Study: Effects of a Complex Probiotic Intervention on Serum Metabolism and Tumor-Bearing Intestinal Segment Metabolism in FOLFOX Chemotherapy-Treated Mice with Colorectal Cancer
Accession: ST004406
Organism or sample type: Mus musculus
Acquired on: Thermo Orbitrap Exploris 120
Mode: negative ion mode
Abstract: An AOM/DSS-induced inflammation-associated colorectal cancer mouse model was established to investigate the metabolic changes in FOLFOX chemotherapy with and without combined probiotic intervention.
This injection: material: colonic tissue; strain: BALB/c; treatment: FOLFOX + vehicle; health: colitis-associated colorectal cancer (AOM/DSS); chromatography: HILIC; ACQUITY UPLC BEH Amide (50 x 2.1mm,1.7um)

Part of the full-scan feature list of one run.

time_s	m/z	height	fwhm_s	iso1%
123	453.001	2.2e5	10	-
123	437.027	1.6e5	10	-
123	450.026	1.5e5	7	-
123	180.027	1.5e5	5	-
123	159.029	1.5e5	13	-
124	215.053	5.9e5	2	-
124	279.134	3.2e5	3	-
124	98.020	2.4e5	7	-
124	184.061	2.2e5	4	-
124	300.191	1.8e5	3	-
124	257.042	1.7e5	7	-
124	131.071	1.5e5	3	-
124	100.029	1.5e5	16	-
125	151.061	1.8e6	5	6
125	215.072	1.2e6	3	-
125	246.991	6.1e5	3	-
125	284.061	4.9e5	10	-
125	286.060	4.9e5	3	-
125	301.072	4.7e5	3	-
125	174.016	3.1e5	3	-
125	214.076	2.9e5	2	-
125	274.017	1.9e5	3	-
125	304.097	1.4e5	9	-
125	209.948	1.0e6	19	14
125	607.347	1.9e5	3	-
125	387.031	1.8e5	3	-
125	271.051	1.4e5	3	-
126	249.078	1.2e6	5	10
126	286.176	5.6e5	3	-
126	269.053	4.3e5	4	-
126	248.082	3.2e5	5	-
126	233.077	3.1e5	5	-
126	197.066	2.7e5	3	-
126	241.118	2.6e5	3	-
127	453.284	4.6e5	5	-
127	470.274	2.0e5	4	-
127	335.059	1.9e5	7	-
127	467.300	1.8e5	5	-
127	219.014	1.4e5	7	-
127	369.227	8.8e5	9	25
127	291.044	5.6e5	4	14
127	119.946	4.1e5	23	-
127	235.039	2.9e5	3	-
127	354.039	2.9e5	4	-
127	304.129	2.4e5	2	-
127	204.012	2.0e5	5	-
127	247.042	2.0e5	3	-
127	213.066	1.9e5	5	-
127	184.047	1.5e5	3	-
128	265.118	6.6e5	3	-
128	172.994	1.6e5	7	-
128	183.001	1.5e5	12	-
128	101.981	1.5e5	25	-
129	339.013	2.7e5	3	-
129	211.946	1.5e5	19	-
129	191.082	3.7e5	4	-
130	225.926	2.4e5	23	-
130	188.971	2.2e5	7	-
131	201.124	1.1e6	3	11
131	343.128	3.2e5	4	-
131	259.075	2.4e5	3	-
131	406.124	2.3e5	3	-
131	288.083	1.7e6	4	9
131	231.134	8.6e5	4	14
131	129.030	8.2e5	4	-
131	89.026	4.8e5	3	-
131	202.987	4.8e5	9	-
131	285.170	4.4e5	4	-
131	86.024	4.3e5	12	-
131	187.009	3.4e5	8	-
131	273.065	2.8e5	9	-
131	363.151	2.6e5	3	-
131	336.061	2.4e5	7	-
131	235.108	2.1e5	4	-
131	300.155	2.0e5	3	-
131	187.108	1.5e5	3	-
132	278.054	1.0e6	3	7
132	306.057	8.1e5	4	10
132	306.070	6.1e5	3	-
132	464.177	5.3e5	3	27
132	328.039	4.7e5	4	-
132	521.139	3.1e5	3	-
132	336.080	3.0e5	3	-
132	322.043	2.8e5	4	-
132	332.109	2.4e5	4	-
132	142.975	2.3e5	17	-
132	153.030	1.9e5	5	-
132	342.058	1.8e5	4	-
132	341.109	1.8e5	5	-
133	302.098	1.6e6	4	-
133	127.001	7.5e5	17	-
133	548.158	6.2e5	3	21
133	204.029	5.7e5	3	-
133	545.183	4.6e5	3	21
133	510.157	3.4e5	5	27
133	324.080	2.7e5	5	-
133	573.153	2.5e5	5	-
133	791.242	2.4e5	3	-
133	344.012	1.8e5	5	-
133	340.054	1.8e5	5	-
133	541.333	1.5e5	3	-
133	316.187	1.5e5	5	-
133	393.161	2.8e5	6	-
133	488.090	2.6e5	7	21
133	113.035	2.6e5	11	-
133	395.032	2.3e5	14	-
133	422.057	2.2e5	5	-
133	330.166	2.1e5	7	-
133	343.989	1.9e5	3	-
134	157.025	5.5e5	10	-
135	162.939	5.7e5	27	-
135	167.013	2.2e5	3	-
135	229.007	2.0e5	13	-
136	230.996	1.4e6	3	7
136	252.978	1.4e5	3	-
137	394.161	3.5e5	5	20
137	253.048	1.7e5	3	-
137	261.124	1.9e5	6	-
137	172.097	1.8e5	4	-
137	197.042	1.6e5	21	-
138	765.441	2.6e5	3	42
138	190.071	2.4e5	4	-
139	134.047	9.9e5	18	6
139	260.077	9.0e5	7	9
139	143.991	4.9e5	17	-
139	249.091	4.4e5	5	-
139	222.951	3.3e5	15	-
139	206.974	2.8e5	25	-
139	572.297	1.7e5	3	-
140	215.027	4.7e5	4	-
140	568.266	4.0e5	3	32
140	319.113	2.6e5	5	-
140	288.039	2.4e5	3	-
140	100.040	2.4e5	9	-
140	231.002	1.9e5	3	-
140	228.027	1.7e5	5	-
140	266.087	1.4e5	7	-
141	220.082	1.4e6	7	9
141	119.034	1.3e6	7	4
141	351.139	1.1e6	3	15
141	280.103	7.2e5	6	13
141	231.134	6.7e5	4	8
141	251.103	4.2e5	4	-
141	544.266	4.1e5	3	-
141	212.053	3.6e5	4	-
141	310.113	1.8e5	5	-
141	212.023	3.3e5	3	-
142	222.097	1.1e6	4	10
142	236.078	7.2e5	4	10
142	101.060	1.7e5	4	-
142	704.265	1.7e5	3	-
143	621.301	6.5e5	3	33
143	206.045	5.6e5	4	-
143	258.074	4.9e5	4	-
143	242.051	4.6e5	10	-
143	299.073	2.5e5	5	-
143	578.344	2.2e5	3	-
143	520.266	2.2e5	3	-
143	597.302	6.3e5	3	-
143	290.114	1.8e5	3	-
143	260.103	1.6e5	3	-
144	188.082	1.3e6	5	10
144	193.071	1.3e6	3	8
144	229.032	2.1e5	4	-
144	251.014	2.1e5	4	-
144	550.313	1.6e5	3	-
144	215.032	1.5e5	5	-
145	595.287	9.7e5	3	23
145	225.054	4.8e5	7	-
145	546.280	6.0e5	3	25
145	609.276	4.5e5	3	-
145	562.253	3.3e5	3	-
145	625.249	3.1e5	3	-
145	236.991	1.9e5	13	-
145	647.231	1.7e5	3	-
145	267.992	1.6e5	6	-
145	631.257	1.6e5	3	-
145	158.988	1.5e5	31	-
146	522.282	6.2e5	3	27
146	219.977	6.1e5	14	-
146	203.999	4.3e5	13	11
146	283.028	3.6e5	11	-
146	299.005	2.8e5	11	-
146	99.006	2.1e5	16	-
147	795.451	4.1e5	3	46
147	286.002	2.1e5	9	-
147	496.266	6.0e5	3	27
147	266.084	3.1e5	5	-
148	75.008	1.3e6	10	-
148	300.038	7.3e5	6	-
148	201.087	5.2e5	4	-
148	173.092	2.2e5	3	-
148	379.146	2.0e5	5	-
148	217.064	1.8e5	3	-
149	201.124	1.7e6	3	-
149	597.302	1.3e6	3	37
149	306.082	1.2e6	3	29
149	262.048	1.1e6	3	16
149	351.131	1.0e6	3	-
149	322.060	9.4e5	3	16
149	329.232	8.6e5	5	23
149	249.048	7.9e5	4	-
149	367.106	7.6e5	3	-
149	411.139	6.8e5	2	-
149	281.113	6.1e5	3	-
149	427.117	3.6e5	3	-
149	265.022	3.4e5	3	-
149	204.063	3.4e5	3	-
149	349.099	3.4e5	23	-
149	309.057	3.1e5	5	-
149	404.061	3.0e5	3	-
149	388.085	2.5e5	3	-
149	316.150	2.4e5	8	-
149	325.034	2.3e5	3	-
149	328.077	1.9e5	5	-
149	392.227	1.5e5	3	-
149	367.060	1.0e6	3	-
149	256.235	8.4e5	52	-
149	469.144	8.3e5	3	-
149	383.034	5.6e5	3	-
149	447.162	5.3e5	3	-
149	485.117	5.3e5	3	-
149	446.089	2.1e5	3	-
149	165.068	1.6e5	5	-
149	465.037	1.6e5	3	-
149	449.063	1.5e5	3	-
150	364.086	1.4e6	3	-
150	565.174	1.1e6	3	26
150	601.151	1.0e6	3	24
150	380.060	8.5e5	3	-
150	719.177	3.8e5	3	-
150	318.060	2.9e5	4	-
150	146.045	2.8e5	5	-
150	462.063	2.2e5	3	-
150	340.042	2.0e5	3	-
150	245.037	1.5e5	3	-
151	436.086	1.4e6	4	16
151	116.035	3.7e5	5	-
151	458.068	3.0e5	3	-
151	172.061	2.0e5	9	-
151	240.046	1.8e5	11	-
151	216.087	1.6e5	5	-
151	206.045	1.5e6	3	11
151	272.061	1.4e6	8	-
151	289.103	1.1e6	3	-
151	293.175	1.1e6	13	20
151	243.098	1.1e6	7	-
151	292.129	1.0e6	3	-
151	283.163	9.5e5	3	-
151	237.973	7.6e5	5	-
151	195.044	7.5e5	3	-
151	224.067	7.5e5	6	-
151	336.061	7.4e5	4	-
151	129.019	7.2e5	49	-
151	305.055	6.9e5	5	-
151	343.171	6.4e5	3	-
151	317.147	4.8e5	3	-
151	333.121	4.8e5	3	-
151	345.021	4.7e5	3	-
151	352.098	4.5e5	3	-
151	368.050	4.4e5	5	-
151	275.033	4.1e5	14	-
151	321.050	3.9e5	7	-
151	266.041	3.9e5	6	-
151	289.078	3.9e5	5	-
151	227.067	3.8e5	5	-
151	261.054	3.6e5	6	-
151	85.029	3.6e5	5	-
151	377.155	3.3e5	3	-
151	212.067	2.8e5	5	-
151	256.019	2.8e5	11	-
151	267.025	2.7e5	7	-
151	319.088	2.7e5	6	-
151	226.074	2.7e5	3	-
151	124.983	2.6e5	7	-
151	145.014	2.6e5	13	-
151	256.093	2.6e5	7	-
151	429.061	2.5e5	5	-
151	272.034	2.4e5	7	-
151	284.062	2.3e5	7	-
151	213.124	2.2e5	3	-
151	280.114	2.2e5	3	-
151	155.046	2.2e5	8	-
151	213.051	2.1e5	7	-
151	170.079	1.9e5	3	-
151	393.134	1.9e5	3	-
151	240.035	1.9e5	35	-
151	302.096	1.8e5	8	-
151	251.073	1.8e5	6	-
151	255.046	1.7e5	33	-
151	487.236	1.5e5	3	-
151	491.090	1.5e5	7	-
151	306.093	1.5e5	6	-
151	325.113	1.5e5	11	-
152	212.090	1.8e6	5	9
152	272.098	1.2e6	5	19
152	288.075	1.1e6	5	-
152	273.065	9.1e5	5	8
152	318.112	8.9e5	3	-
152	285.084	7.9e5	5	-
152	228.063	7.7e5	5	-
152	226.082	7.4e5	7	-
152	299.137	6.3e5	3	-
152	158.082	5.8e5	3	-
152	374.084	5.5e5	4	-
152	381.107	5.5e5	3	-
152	207.077	4.6e5	4	-
152	288.060	4.5e5	3	-
152	359.148	4.3e5	3	-
152	131.084	4.3e5	4	-
152	443.114	4.2e5	6	-
152	328.980	4.2e5	3	-
152	416.095	3.7e5	3	-
152	253.946	3.7e5	5	-
152	269.040	3.6e5	3	-
152	379.066	3.6e5	3	-
152	301.059	3.6e5	3	-
152	190.050	3.5e5	3	-
152	87.045	3.2e5	4	-
152	234.998	3.2e5	5	-
152	215.108	3.0e5	3	-
152	286.182	3.0e5	3	-
152	167.020	2.9e5	5	-
152	447.137	2.7e5	3	-
152	210.016	2.6e5	7	-
152	306.071	2.6e5	3	-
152	296.090	2.6e5	3	-
152	432.090	2.5e5	3	-
152	344.953	2.5e5	3	-
152	302.155	2.4e5	3	-
152	599.498	2.2e5	6	-
152	125.899	2.1e5	21	-
152	275.117	2.1e5	5	-
152	304.033	2.0e5	3	-
152	185.056	1.8e5	13	-
152	272.087	1.8e5	3	-
152	248.972	1.7e5	53	-
152	302.072	1.7e5	5	-
152	534.166	1.6e5	5	-
152	161.009	1.6e5	5	-
152	138.987	1.6e5	9	-
152	371.050	1.5e5	3	-
152	241.038	1.5e5	4	-
152	82.029	1.5e5	15	-
152	150.015	1.4e5	11	-
152	185.012	1.4e5	3	-
152	361.071	1.4e5	3	-
153	321.079	7.4e5	3	-
153	219.080	4.5e5	3	-
153	302.054	4.0e5	4	-
153	205.065	3.7e5	3	-
153	308.055	2.3e5	5	-
153	150.022	2.2e5	3	-
153	291.094	1.9e5	5	-
153	88.040	1.6e6	5	-
153	303.080	1.4e6	3	-
153	254.079	1.1e6	3	-
153	318.027	7.3e5	3	-
153	244.099	6.1e5	3	-
153	319.054	4.7e5	3	-
153	256.076	3.6e5	3	-
153	364.123	3.1e5	3	-
153	219.100	3.0e5	3	-
153	146.082	3.0e5	3	-
153	354.101	2.6e5	5	-
153	328.235	2.5e5	47	-
153	497.197	2.2e5	3	-
153	370.076	2.1e5	5	-
153	501.193	1.7e5	3	-
154	300.105	1.3e6	3	-
154	392.118	1.1e6	3	-
154	410.129	8.8e5	3	-
154	445.198	7.4e5	3	-
154	253.216	7.1e5	70	22
154	481.202	5.1e5	3	-
154	316.079	3.9e5	3	-
154	300.093	2.5e5	3	-
154	376.091	2.3e5	3	-
154	436.228	2.2e5	3	-
154	112.040	2.0e5	23	-
154	363.139	1.7e5	3	-
155	282.251	9.6e5	68	-
155	428.176	6.5e5	3	-
155	398.165	3.8e5	3	-
155	285.093	3.8e5	4	-
155	409.144	3.5e5	5	-
155	247.165	3.0e5	3	-
155	365.118	3.0e5	5	-
155	346.161	2.1e5	4	-
155	306.129	2.0e5	3	-
155	308.109	1.8e5	4	-
155	324.092	1.8e5	5	-
155	350.119	1.5e5	5	-
155	278.114	1.7e6	3	13
155	144.030	1.3e6	15	-
155	103.003	9.8e5	15	-
155	126.019	8.3e5	17	-
155	338.087	4.6e5	4	-
155	427.171	4.5e5	3	-
155	387.176	3.6e5	2	-
